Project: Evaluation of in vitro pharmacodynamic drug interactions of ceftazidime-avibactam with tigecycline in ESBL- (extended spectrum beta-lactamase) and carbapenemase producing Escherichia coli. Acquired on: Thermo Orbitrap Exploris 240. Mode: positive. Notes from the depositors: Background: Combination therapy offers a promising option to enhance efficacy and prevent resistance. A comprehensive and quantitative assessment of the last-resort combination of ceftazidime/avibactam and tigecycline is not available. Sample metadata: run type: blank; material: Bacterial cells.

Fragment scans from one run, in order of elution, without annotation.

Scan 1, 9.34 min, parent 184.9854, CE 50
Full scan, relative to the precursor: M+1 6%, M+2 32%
87.495, 100 | 97.262, 94

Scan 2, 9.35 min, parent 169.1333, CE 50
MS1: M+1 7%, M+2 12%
74.432, 72 | 82.118, 75 |
108.487, 64 | 169.132, 100

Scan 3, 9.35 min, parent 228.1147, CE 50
75.285, 45 | 80.723, 42 |
98.267, 38 | 104.577, 44 |
192.139, 95 | 228.115, 100

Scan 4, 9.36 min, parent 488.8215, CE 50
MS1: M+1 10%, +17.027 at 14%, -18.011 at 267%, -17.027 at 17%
55.288, 58 | 56.723, 58 |
72.913, 57 | 80.847, 58 |
117.500, 53 | 165.922, 59 |
228.418, 100 | 264.073, 59

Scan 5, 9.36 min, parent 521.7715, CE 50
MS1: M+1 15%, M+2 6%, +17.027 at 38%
65.233, 19 | 96.517, 17 |
184.146, 16 | 196.283, 16 |
228.418, 100

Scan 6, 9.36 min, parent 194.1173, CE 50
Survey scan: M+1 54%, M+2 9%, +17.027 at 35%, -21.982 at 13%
58.065, 53 | 107.049, 38 |
135.044, 87 | 194.117, 100

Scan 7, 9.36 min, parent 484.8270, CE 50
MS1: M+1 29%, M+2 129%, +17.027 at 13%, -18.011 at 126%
51.728, 23 | 58.746, 20 |
66.159, 20 | 67.265, 21 |
67.873, 23 | 80.546, 22 |
97.370, 21 | 107.952, 20 |
109.450, 24 | 228.405, 100 |
228.436, 47 | 249.380, 23 |
293.651, 22 | 424.034, 23

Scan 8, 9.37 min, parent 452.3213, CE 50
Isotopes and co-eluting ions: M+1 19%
50.209, 59 | 77.117, 57 |
110.607, 56 | 111.044, 66 |
149.127, 59 | 157.783, 66 |
228.429, 100

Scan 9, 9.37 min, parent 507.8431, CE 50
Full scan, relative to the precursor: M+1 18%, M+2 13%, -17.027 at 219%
70.381, 9 | 111.389, 10 |
134.237, 10 | 143.258, 11 |
144.205, 10 | 212.006, 9 |
228.405, 100 | 228.437, 45 |
229.364, 10

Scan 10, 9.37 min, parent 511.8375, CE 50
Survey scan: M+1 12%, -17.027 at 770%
80.402, 13 | 102.329, 12 |
228.404, 100 | 228.436, 58

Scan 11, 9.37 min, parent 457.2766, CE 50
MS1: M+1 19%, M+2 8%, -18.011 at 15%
140.415, 18 | 164.721, 21 |
191.137, 20 | 208.205, 20 |
228.418, 100 | 457.279, 21

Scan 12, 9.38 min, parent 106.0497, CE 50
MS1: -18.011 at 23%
49.447, 39 | 57.116, 39 |
60.044, 100

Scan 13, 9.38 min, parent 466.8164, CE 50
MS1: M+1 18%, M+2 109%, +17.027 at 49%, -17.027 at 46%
62.187, 50 | 85.767, 48 |
88.225, 40 | 136.140, 48 |
165.108, 53 | 167.536, 44 |
228.402, 96 | 228.432, 100

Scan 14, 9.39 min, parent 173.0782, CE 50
42.034, 76 | 70.065, 97 |
87.092, 100 | 115.140, 27

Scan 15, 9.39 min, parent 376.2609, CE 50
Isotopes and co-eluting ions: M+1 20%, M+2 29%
81.897, 19 | 93.396, 17 |
228.423, 100 | 293.480, 17

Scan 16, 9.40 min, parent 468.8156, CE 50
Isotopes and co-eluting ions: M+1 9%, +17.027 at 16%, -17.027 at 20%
179.193, 96 | 207.833, 99 |
236.733, 84 | 458.064, 100

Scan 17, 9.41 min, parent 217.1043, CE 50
54.528, 46 | 60.617, 48 |
66.455, 46 | 67.679, 42 |
72.081, 100 | 82.844, 42 |
141.311, 51 | 143.361, 49

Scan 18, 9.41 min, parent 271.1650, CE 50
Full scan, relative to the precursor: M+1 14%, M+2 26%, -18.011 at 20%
64.118, 39 | 65.179, 41 |
70.065, 41 | 73.128, 48 |
100.676, 44 | 136.614, 54 |
224.427, 42 | 228.402, 63 |
228.431, 100

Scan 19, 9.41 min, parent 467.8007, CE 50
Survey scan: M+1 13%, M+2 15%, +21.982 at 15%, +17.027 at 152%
93.749, 44 | 119.411, 45 |
204.855, 45 | 228.404, 100 |
228.430, 87

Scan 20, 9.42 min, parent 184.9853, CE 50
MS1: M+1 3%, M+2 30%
46.377, 81 | 51.403, 86 |
54.845, 77 | 65.699, 83 |
73.145, 100 | 79.497, 84 |
90.804, 75

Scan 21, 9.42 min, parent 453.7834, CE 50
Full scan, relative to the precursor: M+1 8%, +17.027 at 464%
86.029, 64 | 207.873, 71 |
318.792, 100 | 348.134, 70

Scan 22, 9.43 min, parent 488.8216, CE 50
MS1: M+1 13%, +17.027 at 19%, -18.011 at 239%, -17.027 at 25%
70.373, 18 | 139.699, 17 |
158.072, 19 | 212.152, 19 |
226.066, 15 | 228.418, 100

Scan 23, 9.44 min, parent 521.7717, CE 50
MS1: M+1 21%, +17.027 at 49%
55.660, 25 | 59.549, 22 |
60.547, 22 | 74.411, 20 |
228.409, 100 | 247.783, 23 |
252.107, 21 | 392.749, 23

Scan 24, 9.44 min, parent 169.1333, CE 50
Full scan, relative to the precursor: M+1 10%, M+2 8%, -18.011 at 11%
45.172, 77 | 50.711, 100 |
62.993, 99 | 70.065, 84 |
121.572, 78

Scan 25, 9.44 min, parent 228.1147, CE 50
169.066, 34 | 172.015, 36 |
192.139, 100 | 228.116, 61

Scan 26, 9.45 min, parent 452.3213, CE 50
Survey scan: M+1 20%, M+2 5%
89.060, 100 | 109.027, 60 |
155.070, 72 | 183.089, 63 |
328.950, 73

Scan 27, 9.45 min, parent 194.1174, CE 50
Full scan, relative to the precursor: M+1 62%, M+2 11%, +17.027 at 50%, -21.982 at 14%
52.949, 29 | 59.036, 28 |
135.044, 100 | 155.886, 27 |
194.118, 65

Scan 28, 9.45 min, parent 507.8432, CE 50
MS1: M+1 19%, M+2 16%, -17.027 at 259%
120.425, 17 | 228.409, 100 |
250.355, 24 | 332.000, 19

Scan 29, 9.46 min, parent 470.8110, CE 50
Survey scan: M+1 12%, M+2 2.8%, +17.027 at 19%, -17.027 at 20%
52.048, 63 | 208.882, 79 |
290.800, 100 | 318.790, 86 |
363.790, 74 | 389.306, 70 |
414.014, 71

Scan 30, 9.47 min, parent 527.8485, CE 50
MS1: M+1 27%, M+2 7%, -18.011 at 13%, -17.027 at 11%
76.191, 28 | 115.048, 26 |
151.286, 22 | 209.472, 26 |
228.415, 100 | 318.716, 32 |
404.976, 24

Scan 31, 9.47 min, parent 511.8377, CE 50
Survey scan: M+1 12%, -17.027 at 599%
61.990, 23 | 228.418, 100 |
311.633, 21 | 490.499, 29

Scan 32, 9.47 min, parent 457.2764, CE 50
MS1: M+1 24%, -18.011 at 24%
50.274, 26 | 77.858, 30 |
96.293, 27 | 146.086, 27 |
228.409, 100 | 228.436, 32 |
457.275, 49

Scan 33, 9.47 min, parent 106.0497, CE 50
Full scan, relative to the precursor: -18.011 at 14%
43.149, 38 | 56.747, 28 |
60.044, 100 | 70.189, 26 |
81.121, 28

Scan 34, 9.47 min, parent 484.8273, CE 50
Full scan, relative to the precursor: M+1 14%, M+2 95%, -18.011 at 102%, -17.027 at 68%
60.439, 9 | 89.682, 6 |
93.201, 7 | 153.973, 7 |
163.421, 8 | 194.499, 8 |
202.031, 7 | 228.417, 100 |
371.080, 9

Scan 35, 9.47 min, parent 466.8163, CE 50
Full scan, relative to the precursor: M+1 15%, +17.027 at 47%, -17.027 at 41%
67.489, 51 | 72.793, 57 |
140.330, 60 | 144.374, 52 |
186.398, 52 | 228.412, 100

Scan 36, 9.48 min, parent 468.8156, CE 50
52.374, 23 | 149.794, 23 |
176.400, 19 | 228.424, 100 |
263.770, 19 | 313.130, 20

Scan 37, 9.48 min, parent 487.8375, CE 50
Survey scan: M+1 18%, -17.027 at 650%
63.529, 34 | 73.181, 41 |
85.810, 26 | 87.744, 30 |
88.405, 28 | 228.412, 100 |
228.439, 32 | 322.881, 36 |
379.683, 34

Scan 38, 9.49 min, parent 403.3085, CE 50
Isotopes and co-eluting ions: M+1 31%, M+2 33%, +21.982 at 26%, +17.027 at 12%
67.719, 17 | 73.285, 17 |
74.411, 17 | 120.057, 20 |
135.922, 18 | 164.675, 15 |
192.948, 18 | 202.657, 16 |
228.423, 100

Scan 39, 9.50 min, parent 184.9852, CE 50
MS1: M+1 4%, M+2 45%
43.416, 89 | 43.568, 87 |
43.881, 92 | 44.475, 89 |
70.484, 100 | 83.281, 87 |
137.583, 87

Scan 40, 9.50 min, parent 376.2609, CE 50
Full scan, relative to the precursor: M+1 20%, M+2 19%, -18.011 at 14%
69.070, 89 | 221.918, 96 |
266.280, 83 | 338.198, 100 |
360.003, 96

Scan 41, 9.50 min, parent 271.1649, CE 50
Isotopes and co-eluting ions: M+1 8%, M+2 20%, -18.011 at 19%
50.000, 26 | 56.205, 25 |
132.793, 28 | 228.413, 100 |
246.993, 34

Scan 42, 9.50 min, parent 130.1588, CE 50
84.044, 100 | 84.081, 90 |
130.158, 13

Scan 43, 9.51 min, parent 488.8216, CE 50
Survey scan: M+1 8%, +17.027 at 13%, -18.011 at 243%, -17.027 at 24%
61.183, 31 | 81.127, 28 |
101.143, 28 | 228.422, 100 |
302.050, 33 | 311.783, 27 |
450.144, 34

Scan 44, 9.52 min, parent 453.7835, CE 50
77.587, 50 | 95.635, 46 |
99.330, 56 | 199.829, 48 |
208.883, 53 | 228.406, 100 |
228.431, 77

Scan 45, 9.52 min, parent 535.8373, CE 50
61.923, 100 | 136.994, 80 |
202.249, 85 | 222.914, 89

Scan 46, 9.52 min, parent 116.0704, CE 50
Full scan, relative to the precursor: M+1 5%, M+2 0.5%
70.065, 100 | 116.070, 21

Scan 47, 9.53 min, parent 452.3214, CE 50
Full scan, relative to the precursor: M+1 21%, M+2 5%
51.985, 81 | 104.055, 73 |
237.169, 95 | 304.705, 80 |
421.510, 100

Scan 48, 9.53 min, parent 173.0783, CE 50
45.846, 86 | 61.239, 86 |
82.797, 95 | 87.092, 100 |
91.813, 89 | 93.637, 75 |
97.740, 88 | 135.532, 100

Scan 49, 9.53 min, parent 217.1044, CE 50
49.222, 58 | 72.081, 100 |
80.948, 56 | 140.283, 54 |
148.502, 60

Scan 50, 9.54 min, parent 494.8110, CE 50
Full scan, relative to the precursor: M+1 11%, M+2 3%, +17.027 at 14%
83.385, 22 | 107.731, 20 |
166.398, 21 | 228.406, 100 |
228.436, 39 | 391.685, 21 |
483.743, 24

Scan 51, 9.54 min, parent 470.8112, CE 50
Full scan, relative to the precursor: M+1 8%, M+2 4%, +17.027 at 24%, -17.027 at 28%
68.068, 45 | 166.698, 52 |
182.705, 43 | 228.402, 72 |
228.431, 100

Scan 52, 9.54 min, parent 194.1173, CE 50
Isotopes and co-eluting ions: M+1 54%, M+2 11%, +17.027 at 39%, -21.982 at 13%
44.137, 26 | 46.808, 25 |
58.065, 64 | 82.941, 29 |
89.738, 33 | 95.425, 30 |
132.709, 25 | 135.044, 100 |
139.245, 28

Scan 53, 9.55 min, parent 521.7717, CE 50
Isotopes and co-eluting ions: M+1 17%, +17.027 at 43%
220.524, 44 | 228.410, 100

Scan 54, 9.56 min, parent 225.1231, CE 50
58.065, 93 | 84.045, 100 |
86.097, 79 | 168.069, 65 |
225.127, 52

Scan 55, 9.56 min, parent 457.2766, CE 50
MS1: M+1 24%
228.405, 100 | 228.436, 58 |
251.359, 31 | 255.773, 33 |
457.279, 60

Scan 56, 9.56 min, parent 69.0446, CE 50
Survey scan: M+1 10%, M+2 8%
52.954, 12 | 69.045, 100

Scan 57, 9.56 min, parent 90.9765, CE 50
59.171, 79 | 74.252, 100

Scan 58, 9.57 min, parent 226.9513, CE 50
55.040, 77 | 68.049, 100 |
84.952, 71 | 90.976, 79 |
113.071, 74

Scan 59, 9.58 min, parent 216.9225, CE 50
72.081, 100 | 80.948, 93 |
196.912, 62

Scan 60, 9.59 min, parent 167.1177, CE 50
46.905, 33 | 111.876, 39 |
121.084, 100 | 125.169, 35 |
139.123, 48

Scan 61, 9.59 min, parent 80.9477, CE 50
41.504, 91 | 44.685, 97 |
49.832, 100 | 58.962, 86

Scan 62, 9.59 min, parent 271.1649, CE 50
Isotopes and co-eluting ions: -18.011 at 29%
108.343, 37 | 119.197, 33 |
137.114, 36 | 228.423, 100

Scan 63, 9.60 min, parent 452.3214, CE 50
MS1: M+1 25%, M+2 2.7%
57.181, 54 | 57.512, 49 |
59.998, 51 | 62.803, 42 |
67.055, 50 | 69.729, 51 |
89.060, 100 | 198.571, 50
